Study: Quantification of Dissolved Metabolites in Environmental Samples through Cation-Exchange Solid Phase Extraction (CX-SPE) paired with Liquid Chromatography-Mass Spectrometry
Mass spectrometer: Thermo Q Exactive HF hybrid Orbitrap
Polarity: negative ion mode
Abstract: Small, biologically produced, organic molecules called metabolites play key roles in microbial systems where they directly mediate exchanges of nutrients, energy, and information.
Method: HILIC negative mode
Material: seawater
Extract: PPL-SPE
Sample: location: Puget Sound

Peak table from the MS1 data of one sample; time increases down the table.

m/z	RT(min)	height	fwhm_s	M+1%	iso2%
231.087	8.99	1.2e5	16	-	-
315.109	8.99	8.6e4	42	-	-
212.019	8.99	5.5e4	6	-	-
351.109	9.01	9.5e4	35	-	-
136.991	9.01	5.9e4	39	-	-
351.145	9.01	5.2e4	30	-	-
293.067	9.01	4.5e4	39	-	-
122.035	9.02	1.8e5	4	-	-
299.114	9.02	1.0e5	36	-	-
355.140	9.02	7.6e4	33	-	-
295.119	9.02	6.8e4	30	-	-
247.119	9.02	6.8e4	14	-	-
265.072	9.02	5.1e4	18	-	-
99.044	9.02	4.6e4	33	-	-
343.140	9.02	4.6e4	30	-	-
136.891	9.04	1.3e5	64	-	-
265.093	9.04	1.2e5	8	-	-
157.086	9.04	6.5e4	42	-	-
385.115	9.04	6.1e4	33	-	-
279.088	9.04	5.4e4	34	-	-
241.108	9.04	5.1e4	24	-	-
357.120	9.05	8.4e4	28	-	-
283.119	9.05	8.2e4	33	-	-
239.093	9.05	6.5e4	35	-	-
397.151	9.05	6.2e4	43	-	-
321.098	9.05	5.4e4	46	-	-
407.135	9.05	5.1e4	38	-	-
271.119	9.05	4.7e4	44	-	-
253.108	9.05	4.5e4	32	-	-
325.093	9.07	1.4e5	38	-	-
273.099	9.07	8.1e4	46	-	-
383.099	9.07	6.4e4	56	-	-
369.156	9.07	6.2e4	16	-	-
123.067	9.07	5.6e4	20	-	-
281.067	9.07	5.5e4	50	-	-
293.104	9.07	5.5e4	37	-	-
297.135	9.07	5.2e4	21	-	-
217.108	9.09	2.8e5	18	-	-
243.088	9.09	1.5e5	42	-	-
343.104	9.09	8.8e4	50	-	-
371.099	9.09	5.6e4	37	-	-
282.098	9.09	4.3e4	9	-	-
283.083	9.10	1.1e5	52	-	-
61.115	9.10	9.5e4	23	-	-
61.027	9.10	7.2e4	21	-	-
307.083	9.10	5.3e4	51	-	-
328.169	9.10	4.9e4	23	-	-
267.054	9.10	4.5e4	11	-	-
61.004	9.10	4.3e4	10	-	-
119.946	9.12	6.5e4	33	-	-
244.083	9.13	5.7e4	21	-	-
84.019	9.15	1.1e5	25	-	-
310.130	9.15	5.8e4	50	-	-
197.082	9.15	5.7e4	37	-	-
186.043	9.15	5.1e4	18	-	-
148.062	9.15	4.6e4	6	-	-
317.125	9.15	4.4e4	33	-	-
178.073	9.15	4.2e4	8	-	-
74.961	9.16	2.0e5	59	-	-
339.109	9.16	1.5e5	41	-	-
327.109	9.16	1.4e5	41	-	-
306.013	9.16	1.4e5	61	-	-
369.120	9.16	1.2e5	31	-	-
271.083	9.16	1.2e5	50	-	-
259.130	9.16	1.2e5	25	-	-
341.125	9.16	1.2e5	35	-	-
381.120	9.16	1.1e5	35	-	-
269.104	9.16	1.1e5	36	-	-
309.098	9.16	1.1e5	36	-	-
367.104	9.16	1.1e5	42	-	-
417.180	9.16	1.0e5	11	-	-
325.130	9.16	9.9e4	29	-	-
365.125	9.16	9.6e4	31	-	-
395.135	9.16	8.5e4	30	-	-
245.115	9.16	8.4e4	10	-	-
142.040	9.16	6.4e4	7	-	-
399.130	9.16	6.2e4	31	-	-
297.062	9.16	6.0e4	24	-	-
287.114	9.16	5.9e4	42	-	-
436.114	9.16	5.9e4	32	-	-
425.146	9.16	5.2e4	46	-	-
423.130	9.16	5.2e4	32	-	-
409.151	9.16	5.0e4	49	-	-
178.062	9.16	5.0e4	9	-	-
227.104	9.16	5.0e4	6	-	-
275.114	9.16	4.8e4	24	-	-
363.109	9.16	4.8e4	34	-	-
349.093	9.16	4.5e4	37	-	-
182.046	9.16	4.4e4	16	-	-
261.098	9.16	4.3e4	33	-	-
309.109	9.16	4.2e4	29	-	-
134.864	9.18	3.1e5	71	-	-
127.075	9.18	3.0e5	10	-	-
329.125	9.18	1.1e5	38	-	-
383.135	9.18	1.0e5	28	-	-
367.140	9.18	1.0e5	30	-	-
323.114	9.18	9.4e4	28	-	-
259.083	9.18	9.2e4	25	-	-
267.088	9.18	8.7e4	33	-	-
61.002	9.18	8.1e4	10	-	-
